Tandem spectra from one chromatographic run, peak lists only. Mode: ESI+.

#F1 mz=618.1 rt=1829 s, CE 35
Ion m/z	RelativeIntensity
207.9	0.066
235.9	0.053
264.0	0.645
265.0	0.534
339.1	0.054
340.1	0.064
386.1	0.179
387.1	0.228
393.3	0.218
394.1	0.203
424.0	0.046
468.2	0.082
469.2	0.191
489.2	0.540
490.1	1.000
543.2	0.159
544.3	0.471
601.2	0.135

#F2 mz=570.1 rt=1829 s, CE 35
Ion m/z	RelativeIntensity
338.1	0.088
366.0	1.000
441.1	0.461
552.2	0.055

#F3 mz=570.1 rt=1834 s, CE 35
Ion m/z	RelativeIntensity
338.0	0.092
366.0	1.000
441.1	0.460
552.1	0.086

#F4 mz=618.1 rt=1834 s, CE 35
Ion m/z	RelativeIntensity
264.0	0.792
265.0	0.414
322.0	0.070
339.1	0.094
386.1	0.183
387.1	0.168
393.2	0.205
394.1	0.172
468.2	0.115
469.2	0.117
471.1	0.053
472.1	0.063
489.1	0.889
490.2	1.000
543.1	0.268
544.2	0.358
600.1	0.057
601.1	0.140

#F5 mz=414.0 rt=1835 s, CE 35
Ion m/z	RelativeIntensity
251.0	0.031
294.0	0.302
301.2	0.032
324.1	1.000
352.2	0.028
377.3	0.026
395.6	0.157
396.4	0.057

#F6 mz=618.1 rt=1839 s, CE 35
Ion m/z	RelativeIntensity
206.9	0.035
236.0	0.048
256.1	0.021
264.1	0.650
274.1	0.031
297.0	0.043
322.1	0.060
339.1	0.079
365.1	0.024
386.1	0.220
393.0	0.211
405.0	0.023
468.2	0.132
471.0	0.052
489.1	1.000
543.2	0.367
600.2	0.072
601.2	0.030

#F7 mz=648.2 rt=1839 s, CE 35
Ion m/z	RelativeIntensity
264.0	0.047
357.0	0.063
468.2	0.020
486.1	1.000

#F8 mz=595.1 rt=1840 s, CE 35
Ion m/z	RelativeIntensity
247.1	0.161
263.1	0.060
271.1	0.077
273.1	0.047
275.1	0.146
287.0	0.327
289.1	0.199
291.1	0.528
299.2	0.125
305.2	0.188
317.1	0.285
409.2	0.092
425.1	0.591
427.1	0.258
443.1	1.000
451.2	0.060
559.1	0.105
577.1	0.447

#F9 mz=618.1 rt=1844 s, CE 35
Ion m/z	RelativeIntensity
207.0	0.037
236.1	0.038
264.0	0.677
274.1	0.025
297.1	0.033
321.1	0.044
322.0	0.052
339.0	0.096
386.0	0.180
393.1	0.216
423.0	0.028
468.2	0.174
471.1	0.065
489.1	1.000
543.2	0.371
600.2	0.101
601.1	0.022

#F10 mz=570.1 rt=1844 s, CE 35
Ion m/z	RelativeIntensity
338.1	0.092
366.0	1.000
441.1	0.512
552.1	0.071

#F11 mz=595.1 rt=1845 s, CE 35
Ion m/z	RelativeIntensity
247.0	0.146
263.1	0.074
271.2	0.074
275.0	0.084
287.1	0.233
289.1	0.236
291.1	0.447
299.0	0.080
305.1	0.164
317.1	0.281
409.1	0.126
425.1	0.558
427.1	0.223
443.1	1.000
451.2	0.115
455.2	0.047
559.3	0.073
577.1	0.554

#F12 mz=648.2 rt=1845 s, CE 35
Ion m/z	RelativeIntensity
264.0	0.049
357.0	0.048
468.1	0.039
486.2	1.000
630.2	0.027

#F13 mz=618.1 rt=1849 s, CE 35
Ion m/z	RelativeIntensity
207.0	0.044
236.0	0.043
264.0	0.590
297.2	0.037
321.1	0.040
322.1	0.058
339.1	0.073
386.2	0.193
393.1	0.212
468.2	0.126
471.2	0.035
489.1	1.000
543.2	0.293
600.1	0.091
601.1	0.031

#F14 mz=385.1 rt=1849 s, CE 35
Ion m/z	RelativeIntensity
259.1	0.111
265.0	0.061
276.9	0.438
294.9	0.753
306.9	0.118
325.1	1.000
331.0	0.026
336.8	0.027
349.0	0.327
367.1	0.703

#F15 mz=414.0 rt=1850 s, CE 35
Ion m/z	RelativeIntensity
251.0	0.024
294.0	0.433
301.2	0.048
302.1	0.021
306.0	0.033
324.0	1.000
340.8	0.021
355.3	0.023
360.1	0.020
378.2	0.043
395.5	0.112
396.2	0.159
397.3	0.025
404.9	0.025

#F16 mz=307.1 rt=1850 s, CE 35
Ion m/z	RelativeIntensity
116.9	0.053
127.0	0.074
144.9	0.105
162.8	0.054
168.9	0.053
199.1	0.040
217.0	0.039
229.1	0.055
241.0	0.063
246.1	0.055
247.0	0.077
253.2	0.060
260.8	0.090
270.5	0.044
271.1	0.277
279.2	0.050
288.2	0.182
289.1	1.000

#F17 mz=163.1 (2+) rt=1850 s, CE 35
Ion m/z	RelativeIntensity
84.9	0.067
89.0	0.048
90.8	0.029
96.7	0.038
100.9	0.020
106.9	0.237
114.9	0.078
117.0	0.309
121.1	0.027
126.9	0.070
135.0	0.167
144.9	1.000

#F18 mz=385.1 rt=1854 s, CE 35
Ion m/z	RelativeIntensity
247.0	0.022
259.0	0.130
264.9	0.088
276.9	0.385
294.9	0.822
307.0	0.106
319.0	0.031
325.0	1.000
336.9	0.038
339.0	0.032
349.1	0.362
367.0	0.869

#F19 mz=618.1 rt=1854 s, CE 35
Ion m/z	RelativeIntensity
206.9	0.057
264.0	0.507
265.0	0.325
321.1	0.092
322.1	0.098
339.0	0.070
340.0	0.070
386.0	0.093
387.2	0.149
393.1	0.091
394.2	0.182
468.1	0.065
469.2	0.154
489.1	0.533
490.2	1.000
543.2	0.140
544.2	0.301
601.1	0.085

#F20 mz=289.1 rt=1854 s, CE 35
Ion m/z	RelativeIntensity
126.8	0.318
135.0	0.048
144.9	0.118
151.1	0.067
169.0	0.061
181.0	0.056
199.0	0.115
200.2	0.049
211.1	0.061
223.0	0.108
225.0	0.078
228.6	0.053
240.9	0.117
243.0	0.088
253.1	0.313
261.0	0.109
271.0	1.000
279.8	0.072

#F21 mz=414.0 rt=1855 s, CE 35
Ion m/z	RelativeIntensity
294.1	0.463
301.2	0.068
305.9	0.021
324.0	1.000
366.1	0.026
369.1	0.034
377.5	0.036
395.5	0.159
396.3	0.133

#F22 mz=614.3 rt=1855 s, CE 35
Ion m/z	RelativeIntensity
307.3	0.935
361.1	0.391
452.1	0.362
456.1	0.241
466.3	0.294
476.4	0.570
485.2	0.235
495.2	0.669
520.9	0.231
539.6	0.958
565.7	0.385
577.6	0.500
578.3	0.313
582.6	0.378
586.2	0.250
587.1	0.267
596.2	1.000
597.4	0.473

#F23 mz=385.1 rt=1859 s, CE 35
Ion m/z	RelativeIntensity
203.0	0.042
223.0	0.023
259.0	0.153
265.0	0.110
276.9	0.456
295.0	0.828
300.9	0.021
307.1	0.090
325.0	1.000
331.0	0.028
336.9	0.050
349.0	0.348
367.0	0.952

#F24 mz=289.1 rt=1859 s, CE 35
Ion m/z	RelativeIntensity
126.9	0.355
135.0	0.056
145.0	0.134
162.9	0.084
169.1	0.099
192.9	0.073
198.9	0.065
211.0	0.119
222.8	0.179
229.0	0.059
235.0	0.057
241.1	0.191
243.2	0.097
253.1	0.373
261.2	0.151
270.3	0.198
271.1	1.000
280.0	0.071

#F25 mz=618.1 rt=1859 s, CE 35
Ion m/z	RelativeIntensity
264.0	0.457
265.1	0.430
321.3	0.068
322.0	0.111
339.2	0.069
340.1	0.099
386.1	0.119
387.2	0.082
393.3	0.117
394.1	0.121
468.1	0.069
469.3	0.170
472.1	0.069
489.2	0.583
490.2	1.000
543.3	0.135
544.3	0.305
601.1	0.121

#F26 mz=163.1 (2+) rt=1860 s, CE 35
Ion m/z	RelativeIntensity
84.9	0.075
88.8	0.067
90.9	0.038
96.8	0.036
106.9	0.224
114.9	0.082
116.9	0.289
121.0	0.039
126.9	0.082
134.8	0.173
144.9	1.000

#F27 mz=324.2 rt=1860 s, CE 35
Ion m/z	RelativeIntensity
212.0	0.035
268.2	1.000
306.1	0.046

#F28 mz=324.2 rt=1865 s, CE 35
Ion m/z	RelativeIntensity
212.0	0.035
268.1	1.000
306.1	0.037

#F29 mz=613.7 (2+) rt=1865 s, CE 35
Ion m/z	RelativeIntensity
213.2	0.352
307.5	0.750
336.4	0.433
344.0	0.386
377.8	0.281
443.9	0.564
452.1	0.518
467.4	0.964
468.2	0.340
484.2	0.904
524.4	0.445
553.6	0.647
557.8	0.462
569.8	0.410
579.2	0.322
596.0	1.000
597.6	0.397
984.6	0.574

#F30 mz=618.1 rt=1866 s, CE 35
Ion m/z	RelativeIntensity
236.1	0.051
264.0	0.499
265.0	0.341
321.1	0.107
322.1	0.086
339.1	0.056
386.1	0.145
387.1	0.112
393.1	0.141
394.2	0.231
468.3	0.106
469.2	0.163
489.1	0.637
490.2	1.000
543.3	0.161
544.3	0.300
600.7	0.091
601.6	0.082

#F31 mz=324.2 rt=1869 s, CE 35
Ion m/z	RelativeIntensity
212.1	0.036
268.2	1.000
306.1	0.038

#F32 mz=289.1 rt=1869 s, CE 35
Ion m/z	RelativeIntensity
127.0	0.236
135.0	0.044
139.0	0.059
144.9	0.079
151.0	0.063
162.9	0.075
169.1	0.083
192.9	0.055
198.9	0.091
211.1	0.050
223.0	0.118
225.0	0.060
235.0	0.057
241.0	0.116
243.2	0.051
253.1	0.240
261.0	0.145
271.0	1.000

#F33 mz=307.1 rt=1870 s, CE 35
Ion m/z	RelativeIntensity
116.9	0.042
126.9	0.087
144.9	0.106
154.8	0.039
168.9	0.051
199.1	0.033
211.1	0.059
229.0	0.047
240.9	0.070
243.0	0.044
246.1	0.033
247.1	0.057
258.9	0.046
261.0	0.104
271.0	0.310
279.1	0.070
288.5	0.210
289.1	1.000

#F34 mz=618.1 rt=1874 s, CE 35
Ion m/z	RelativeIntensity
207.1	0.034
236.1	0.054
264.1	0.496
297.1	0.032
321.1	0.108
322.0	0.057
339.0	0.090
386.1	0.161
393.2	0.196
450.2	0.020
468.1	0.113
471.0	0.048
489.1	1.000
543.2	0.256
600.1	0.113
601.3	0.029

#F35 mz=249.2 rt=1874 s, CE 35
Ion m/z	RelativeIntensity
100.9	0.045
114.9	0.381
116.9	0.120
173.0	1.000
175.0	0.103
185.1	0.022
188.9	0.052
191.1	0.029
193.1	0.028
199.9	0.033
201.8	0.029
203.0	0.056
221.0	0.092
231.0	0.306
231.8	0.025

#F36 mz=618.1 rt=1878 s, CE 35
Ion m/z	RelativeIntensity
207.0	0.030
236.1	0.038
264.0	0.479
297.0	0.023
321.1	0.106
322.2	0.038
339.0	0.064
386.1	0.191
393.1	0.208
468.0	0.098
471.1	0.056
489.1	1.000
543.1	0.298
600.1	0.071
601.3	0.036

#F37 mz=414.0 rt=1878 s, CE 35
Ion m/z	RelativeIntensity
252.4	0.021
294.1	0.222
301.1	0.070
324.1	1.000
339.5	0.022
395.3	0.109
396.2	0.129
404.6	0.041

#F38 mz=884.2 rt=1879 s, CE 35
Ion m/z	RelativeIntensity
339.2	0.204
447.3	0.052
465.1	0.164
468.2	0.035
519.2	0.063
530.9	0.026
576.1	0.069
594.2	1.000
596.1	0.066
732.3	0.052
764.3	0.023
848.3	0.024
865.7	0.028

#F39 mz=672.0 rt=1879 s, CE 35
Ion m/z	RelativeIntensity
316.8	0.138
322.6	0.071
371.1	0.168
465.2	0.128
479.0	0.200
486.4	0.107
491.4	0.078
504.2	0.113
519.4	0.080
522.2	0.226
540.1	1.000
591.1	0.121
593.2	0.261
614.1	0.179
622.6	0.097
636.0	0.159
638.0	0.094
653.3	0.182

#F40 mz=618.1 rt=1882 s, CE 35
Ion m/z	RelativeIntensity
198.9	0.024
207.0	0.026
236.0	0.045
264.1	0.499
274.0	0.028
297.1	0.025
321.0	0.118
322.0	0.033
339.0	0.083
347.1	0.021
386.1	0.202
393.1	0.240
468.2	0.109
471.1	0.065
489.2	1.000
543.1	0.277
600.1	0.095
601.3	0.029

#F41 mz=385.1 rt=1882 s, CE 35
Ion m/z	RelativeIntensity
202.9	0.125
204.8	0.027
223.1	0.114
259.1	0.112
265.0	0.081
277.0	0.459
295.0	0.945
301.0	0.032
307.1	0.074
319.0	0.050
325.1	0.897
327.3	0.027
331.1	0.026
337.0	0.082
338.8	0.022
349.0	0.384
367.0	1.000

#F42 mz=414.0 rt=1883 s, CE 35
Ion m/z	RelativeIntensity
260.8	0.020
294.0	0.329
298.3	0.022
301.1	0.107
324.0	1.000
352.2	0.024
365.2	0.020
366.2	0.036
375.8	0.022
395.4	0.111
396.1	0.203
404.7	0.025

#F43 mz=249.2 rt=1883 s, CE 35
Ion m/z	RelativeIntensity
100.8	0.049
114.3	0.026
114.9	0.275
117.0	0.126
132.9	0.026
172.9	1.000
174.9	0.084
187.1	0.027
189.0	0.041
193.1	0.029
203.0	0.048
205.2	0.020
206.9	0.038
213.2	0.025
221.1	0.078
231.1	0.259

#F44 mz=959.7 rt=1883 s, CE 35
Ion m/z	RelativeIntensity
342.1	0.258
349.5	0.735
454.9	0.104
456.2	0.490
480.4	0.337
618.1	0.387
699.5	0.150
709.0	0.356
797.1	0.713
861.4	0.188
870.2	1.000
899.0	0.373
909.8	0.807
942.2	0.161

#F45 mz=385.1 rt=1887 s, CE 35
Ion m/z	RelativeIntensity
203.0	0.182
222.9	0.145
259.0	0.118
265.1	0.096
273.9	0.029
277.0	0.510
295.0	1.000
307.0	0.117
319.0	0.021
325.0	0.846
331.0	0.029
337.1	0.058
349.0	0.408
367.0	0.951
375.4	0.021

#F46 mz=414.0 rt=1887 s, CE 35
Ion m/z	RelativeIntensity
219.2	0.023
261.2	0.031
287.9	0.034
294.1	0.211
301.3	0.107
324.0	1.000
354.1	0.059
365.8	0.025
368.1	0.040
372.6	0.024
378.0	0.057
395.5	0.108
396.2	0.114
397.1	0.025
404.7	0.021
405.5	0.027

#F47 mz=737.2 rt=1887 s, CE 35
Ion m/z	RelativeIntensity
423.3	0.022
557.2	0.032
575.2	1.000

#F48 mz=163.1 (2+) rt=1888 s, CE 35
Ion m/z	RelativeIntensity
84.9	0.055
88.9	0.089
97.0	0.031
100.9	0.021
106.9	0.262
114.9	0.089
117.0	0.237
120.9	0.057
121.8	0.029
127.0	0.080
135.0	0.148
145.0	1.000

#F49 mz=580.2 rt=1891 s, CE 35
Ion m/z	RelativeIntensity
232.1	0.197
238.0	0.160
250.1	0.592
268.1	0.744
286.1	0.063
352.2	0.059
364.2	0.107
382.2	0.164
400.2	0.390
412.1	0.224
417.5	0.058
418.2	0.258
430.2	0.376
448.2	0.728
526.2	0.126
534.3	0.058
544.1	0.073
562.2	1.000

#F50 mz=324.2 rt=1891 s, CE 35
Ion m/z	RelativeIntensity
212.0	0.030
268.1	1.000
306.1	0.033

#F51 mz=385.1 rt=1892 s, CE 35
Ion m/z	RelativeIntensity
203.1	0.136
223.1	0.090
259.1	0.107
265.1	0.078
277.0	0.405
295.0	1.000
301.0	0.023
307.0	0.117
325.0	0.887
327.3	0.033
330.9	0.043
336.7	0.040
339.2	0.023
349.0	0.393
366.3	0.066
367.1	0.844

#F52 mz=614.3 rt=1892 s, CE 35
Ion m/z	RelativeIntensity
274.9	0.332
320.1	0.266
378.4	0.243
443.1	0.220
455.4	0.718
456.1	0.167
468.2	0.168
481.4	0.307
482.0	0.176
485.1	0.318
523.4	0.367
532.8	0.435
537.6	0.249
569.9	0.197
578.1	0.650
579.4	1.000
586.9	0.303
596.1	0.514

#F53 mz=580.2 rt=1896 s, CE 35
Ion m/z	RelativeIntensity
232.1	0.185
238.1	0.121
250.1	0.474
268.0	0.791
286.1	0.109
352.1	0.064
364.2	0.085
382.2	0.107
394.1	0.062
400.2	0.320
412.1	0.181
418.2	0.314
430.3	0.215
448.3	0.630
460.3	0.046
526.0	0.050
544.3	0.108
562.1	1.000

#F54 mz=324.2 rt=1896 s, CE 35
Ion m/z	RelativeIntensity
212.1	0.030
268.2	1.000
306.1	0.032

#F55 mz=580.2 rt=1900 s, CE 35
Ion m/z	RelativeIntensity
172.0	0.043
186.2	0.043
201.9	0.069
232.0	0.198
238.1	0.215
250.1	0.573
268.2	0.911
286.2	0.098
364.2	0.085
382.3	0.154
400.2	0.323
412.2	0.187
418.2	0.293
430.3	0.203
448.2	0.631
460.0	0.049
544.3	0.179
562.2	1.000

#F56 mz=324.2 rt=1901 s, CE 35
Ion m/z	RelativeIntensity
212.1	0.032
268.1	1.000
306.1	0.023

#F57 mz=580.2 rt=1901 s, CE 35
Ion m/z	RelativeIntensity
232.2	0.151
238.2	0.208
250.1	0.354
251.1	0.158
268.0	0.711
269.1	0.146
382.1	0.173
400.2	0.232
401.1	0.208
412.2	0.135
413.2	0.134
418.2	0.219
419.1	0.106
430.1	0.160
448.2	0.532
544.1	0.115
562.2	1.000
563.2	0.466

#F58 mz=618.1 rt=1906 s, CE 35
Ion m/z	RelativeIntensity
207.1	0.026
236.0	0.054
264.0	0.594
274.2	0.027
321.3	0.059
322.1	0.050
339.0	0.063
386.0	0.180
393.1	0.264
456.2	0.027
468.1	0.128
489.2	1.000
498.3	0.056
543.3	0.258
579.9	0.044
600.2	0.089
601.3	0.038

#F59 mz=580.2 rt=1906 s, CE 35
Ion m/z	RelativeIntensity
232.2	0.248
238.2	0.266
250.1	0.546
268.1	1.000
269.2	0.240
286.1	0.145
400.2	0.426
401.3	0.199
412.0	0.148
413.1	0.132
418.1	0.263
419.2	0.171
430.2	0.200
448.2	0.742
449.1	0.308
544.0	0.156
562.3	0.935
563.2	0.757

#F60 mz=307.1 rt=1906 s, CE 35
Ion m/z	RelativeIntensity
116.9	0.037
127.0	0.043
145.0	0.097
151.0	0.045
154.9	0.079
169.1	0.040
183.1	0.036
229.1	0.054
240.2	0.035
247.0	0.076
253.0	0.057
259.2	0.041
261.1	0.102
271.1	0.262
276.9	0.035
279.2	0.038
288.4	0.175
289.2	1.000

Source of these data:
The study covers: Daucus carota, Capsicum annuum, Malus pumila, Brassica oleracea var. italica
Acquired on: LTQ-FT (Thermo Fisher Scientific)
Sample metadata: organism: Vitis sp.; isolate: KDRI2022_SE62_KP007; tissue: flesh of fruit
Dataset: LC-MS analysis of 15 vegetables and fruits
